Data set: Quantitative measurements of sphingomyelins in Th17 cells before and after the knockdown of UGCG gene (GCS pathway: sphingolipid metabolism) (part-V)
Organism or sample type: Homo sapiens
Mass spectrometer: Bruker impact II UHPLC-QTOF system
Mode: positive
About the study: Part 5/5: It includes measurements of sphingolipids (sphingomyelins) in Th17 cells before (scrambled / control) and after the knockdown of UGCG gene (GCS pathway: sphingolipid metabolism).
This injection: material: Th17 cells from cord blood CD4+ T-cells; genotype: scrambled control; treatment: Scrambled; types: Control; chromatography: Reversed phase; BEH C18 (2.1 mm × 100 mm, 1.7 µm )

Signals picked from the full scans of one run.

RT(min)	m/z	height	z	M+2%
3.93	444.329	8.1e2	-	-
3.94	700.552	3.4e3	1	-
3.94	395.289	2.9e3	-	-
3.94	382.344	2.8e3	1	-
3.94	813.569	1.9e3	2	-
3.94	678.969	1.3e3	-	-
3.94	646.440	1.2e3	-	-
3.95	971.555	3.5e3	1	29
3.95	692.485	1.9e3	1	-
3.95	241.250	1.8e3	-	-
3.95	548.391	1.8e3	3	-
3.95	283.261	1.5e3	-	-
3.95	950.628	1.0e3	-	-
3.95	488.351	8.0e2	-	-
3.95	533.716	2.3e3	3	-
3.95	791.557	2.2e3	2	-
3.95	656.455	1.6e3	-	-
3.96	769.543	3.2e3	2	-
3.96	579.467	1.1e3	1	-
3.96	509.320	9.0e2	-	-
3.97	395.385	2.1e3	1	-
3.97	519.040	2.1e3	3	-
3.97	580.435	8.7e2	-	-
3.98	656.527	4.3e3	1	-
3.98	328.319	8.0e2	-	-
3.98	870.608	7.8e2	-	-
3.99	656.956	1.2e3	2	-
3.99	826.583	1.1e3	1	-
3.99	536.411	9.4e2	-	-
3.99	433.341	8.5e2	-	-
4.00	747.530	4.1e3	2	-
4.00	504.364	1.7e3	3	-
4.00	387.235	1.4e3	-	-
4.00	634.943	9.2e2	-	-
4.00	725.517	5.5e3	2	-
4.00	612.428	1.2e3	2	-
4.01	612.500	4.3e3	1	-
4.01	382.104	2.4e3	-	-
4.01	670.541	9.8e2	1	-
4.02	310.232	2.8e3	-	-
4.02	279.227	1.8e3	-	-
4.02	480.422	1.3e3	1	-
4.02	489.689	1.3e3	3	-
4.02	782.557	1.0e3	-	-
4.03	463.141	3.3e3	-	-
4.03	382.174	2.8e3	1	51
4.03	422.114	1.9e3	-	-
4.03	341.149	1.6e3	-	-
4.03	424.113	1.5e3	-	-
4.03	497.193	1.4e3	1	95
4.03	430.177	1.2e3	-	-
4.03	471.203	1.0e3	-	-
4.03	317.183	9.7e2	1	-
4.03	475.014	9.5e2	3	-
4.03	646.476	8.8e2	-	-
4.03	786.587	7.7e2	-	-
4.03	441.140	7.7e2	-	-
4.04	465.139	2.8e3	1	28
4.04	634.444	1.9e3	-	-
4.04	301.209	1.5e3	-	-
4.04	471.305	1.3e3	-	-
4.04	455.331	1.0e3	-	-
4.04	398.149	9.5e2	-	-
4.04	357.122	9.2e2	-	-
4.04	738.530	8.3e2	-	-
4.05	626.516	1.1e3	-	-
4.05	511.144	9.4e2	-	-
4.05	625.436	7.7e2	-	-
4.05	568.474	5.4e3	1	-
4.05	439.314	1.3e3	-	-
4.05	306.274	8.2e2	-	-
4.05	367.165	7.8e2	-	-
4.06	353.243	1.4e3	-	-
4.06	439.293	1.1e3	-	-
4.06	455.289	1.0e3	-	-
4.06	365.300	1.0e3	-	-
4.06	742.562	9.4e2	-	-
4.07	337.268	2.9e3	1	-
4.07	401.337	1.3e3	-	-
4.07	381.273	1.0e3	-	-
4.07	688.499	8.0e2	1	-
4.07	450.127	7.9e2	-	-
4.08	399.323	5.3e3	1	-
4.08	239.235	1.4e3	-	-
4.08	694.505	9.9e2	1	-
4.08	682.995	9.7e2	-	-
4.08	345.181	9.4e2	-	-
4.08	599.745	8.6e2	-	-
4.08	603.424	8.1e2	-	-
4.08	507.363	7.6e2	-	-
4.09	524.448	5.9e3	1	-
4.09	522.200	4.6e3	1	32
4.09	315.287	2.0e3	1	-
4.09	429.086	1.6e3	1	29
4.09	257.245	1.5e3	-	-
4.09	582.490	1.3e3	1	-
4.09	523.336	1.3e3	1	-
4.09	698.538	1.2e3	1	30
4.09	310.308	9.2e2	-	-
4.09	297.276	8.6e2	-	-
